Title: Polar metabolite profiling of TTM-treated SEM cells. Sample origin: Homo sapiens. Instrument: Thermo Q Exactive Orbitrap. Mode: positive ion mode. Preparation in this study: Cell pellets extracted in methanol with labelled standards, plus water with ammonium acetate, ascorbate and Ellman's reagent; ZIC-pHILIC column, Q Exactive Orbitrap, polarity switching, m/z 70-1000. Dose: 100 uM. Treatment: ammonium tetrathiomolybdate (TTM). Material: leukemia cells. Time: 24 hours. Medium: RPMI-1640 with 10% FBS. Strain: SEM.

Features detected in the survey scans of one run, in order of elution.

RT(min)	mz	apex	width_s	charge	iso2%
6.12	74.060	6.9e5	37	-	-
6.12	198.044	3.1e5	47	-	-
6.12	679.980	2.2e5	41	-	-
6.12	282.098	1.4e5	45	-	-
6.12	246.114	1.2e5	14	-	-
6.12	291.119	1.0e5	10	-	-
6.12	512.418	9.4e4	15	-	-
6.12	79.029	9.0e4	17	-	-
6.12	172.068	8.7e4	7	-	-
6.14	379.995	1.4e5	13	-	-
6.14	146.062	1.4e5	39	-	-
6.14	248.094	1.2e5	16	-	-
6.14	222.109	1.0e5	9	-	-
6.14	556.444	9.4e4	10	-	-
6.14	308.280	9.2e4	7	-	-
6.14	152.071	8.2e4	7	-	-
6.18	112.051	1.3e5	22	-	-
6.18	175.072	1.1e5	8	-	-
6.18	169.098	1.0e5	9	-	-
6.18	338.109	7.9e4	16	-	-
6.20	161.081	2.7e5	16	-	-
6.20	159.084	2.2e5	6	-	-
6.20	120.061	2.1e5	16	-	-
6.20	216.098	1.7e5	40	-	-
6.20	577.009	1.3e5	43	-	-
6.20	294.055	1.1e5	15	-	-
6.20	278.249	1.0e5	29	-	-
6.20	240.143	9.9e4	28	-	-
6.20	223.072	9.4e4	10	-	-
6.20	166.050	8.1e4	8	-	-
6.22	218.086	1.3e5	17	-	-
6.22	231.106	9.4e4	6	-	-
6.24	160.074	3.3e5	20	-	-
6.24	120.071	2.4e5	17	-	-
6.24	121.063	1.8e5	43	-	-
6.24	164.082	1.5e5	15	-	-
6.24	126.075	1.3e5	12	-	-
6.24	398.978	1.3e5	15	-	-
6.26	602.003	2.0e5	51	-	-
6.26	830.909	1.5e5	47	-	-
